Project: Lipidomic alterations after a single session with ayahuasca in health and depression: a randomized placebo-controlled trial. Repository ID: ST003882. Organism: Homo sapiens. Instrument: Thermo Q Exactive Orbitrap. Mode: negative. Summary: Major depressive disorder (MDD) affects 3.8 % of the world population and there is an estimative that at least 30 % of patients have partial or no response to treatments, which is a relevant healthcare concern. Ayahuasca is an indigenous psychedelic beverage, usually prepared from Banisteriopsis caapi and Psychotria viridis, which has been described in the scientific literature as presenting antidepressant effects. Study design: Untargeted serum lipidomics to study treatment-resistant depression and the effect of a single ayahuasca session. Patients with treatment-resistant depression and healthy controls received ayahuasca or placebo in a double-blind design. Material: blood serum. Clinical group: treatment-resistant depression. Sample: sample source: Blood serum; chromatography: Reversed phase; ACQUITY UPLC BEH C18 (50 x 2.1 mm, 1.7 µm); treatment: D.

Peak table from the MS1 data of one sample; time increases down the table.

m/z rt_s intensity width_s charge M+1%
341.3060 705 2.5e5 16 - -
443.0452 705 2.1e5 20 - -
117.9287 705 2.1e5 11 - -
361.2233 706 4.7e5 61 - -
383.2803 706 4.0e5 78 - -
687.5716 706 3.6e5 58 - -
319.1398 706 3.6e5 86 - -
385.2596 706 3.5e5 24 - -
453.3950 706 3.4e5 101 - -
343.1398 706 3.4e5 6 - -
127.0401 706 2.9e5 21 - -
101.9338 706 2.1e5 11 - -
627.0179 706 2.1e5 9 - -
829.8739 706 1.9e5 6 - -
343.2124 707 3.4e5 68 - -
139.0764 707 3.2e5 50 - -
367.1527 707 3.0e5 28 - -
477.2703 707 2.9e5 36 - -
459.2238 707 2.8e5 6 - -
135.0451 707 2.6e5 15 - -
591.2797 707 2.5e5 4 - -
435.2232 707 2.4e5 8 - -
313.2749 707 2.2e5 18 - -
439.3794 707 2.1e5 4 - -
232.9244 707 1.7e5 5 - -
285.2709 708 4.8e5 44 - -
507.4780 708 4.6e5 31 - -
489.2704 708 3.9e5 98 - -
341.1605 708 3.8e5 13 - -
269.1760 708 3.8e5 84 - -
256.2001 708 3.1e5 77 - -
315.2539 708 3.0e5 27 - -
843.8892 708 2.4e5 4 - -
141.0532 708 2.3e5 9 - -
227.0535 708 2.0e5 3 - -
491.2856 708 1.9e5 6 - -
141.0226 708 3.0e5 7 - -
125.9947 708 2.9e5 9 - -
311.1499 708 2.7e5 8 - -
208.0154 708 2.5e5 11 - -
387.2752 708 2.3e5 4 - -
469.1577 708 2.3e5 14 - -
295.0952 708 2.3e5 10 - -
477.2339 708 2.2e5 5 - -
473.2776 709 4.7e5 25 - -
457.2808 709 3.6e5 69 - -
338.2395 709 3.4e5 91 - -
501.3068 709 3.1e5 54 - -
591.5716 709 2.5e5 23 - -
231.0873 709 2.5e5 30 - -
383.2438 709 2.0e5 6 - -
287.0448 709 1.8e5 8 - -
643.5545 710 3.6e5 53 - -
173.0818 710 3.5e5 140 - -
355.2854 710 3.4e5 19 - -
459.2964 710 3.2e5 13 - -
355.1760 710 2.9e5 36 - -
397.2235 710 2.8e5 13 - -
387.2390 710 2.5e5 31 - -
517.2650 710 2.4e5 18 - -
126.9050 710 2.1e5 8 - -
408.1898 710 4.0e5 82 - -
178.1237 710 3.3e5 73 - -
489.2335 710 3.2e5 6 - -
301.0107 710 2.4e5 7 - -
485.2756 710 2.3e5 9 - -
353.3425 710 2.2e5 6 - -
355.2490 710 2.1e5 13 - -
397.1621 711 2.3e5 13 - -
200.1737 712 3.6e5 75 - -
325.1654 712 2.5e5 16 - -
427.2335 712 2.5e5 9 - -
457.9987 712 2.5e5 6 - -
399.2750 712 2.0e5 11 - -
187.0612 712 1.9e5 4 - -
461.2757 713 3.6e5 47 - -
471.2597 713 2.8e5 10 - -
437.1946 713 2.8e5 11 - -
377.1819 713 2.7e5 13 - -
470.2789 713 2.6e5 9 - -
467.2052 713 2.5e5 4 - -
313.2019 713 2.4e5 11 - -
151.0764 713 2.2e5 6 - -
341.2063 713 2.1e5 6 - -
419.2651 713 3.7e5 33 - -
447.2711 713 3.3e5 11 - -
467.3741 713 2.6e5 26 - -
214.1894 713 2.6e5 7 - -
297.2071 713 2.5e5 16 - -
545.2968 713 2.4e5 8 - -
475.1747 713 2.4e5 6 - -
501.2705 713 2.3e5 6 - -
313.2384 714 4.1e5 97 - -
367.2852 714 3.9e5 64 - -
409.4050 714 3.2e5 22 - -
195.1027 714 3.0e5 7 - -
359.2440 714 2.9e5 17 - -
169.0506 714 2.3e5 7 - -
131.0713 714 2.1e5 11 - -
233.1029 714 2.0e5 4 - -
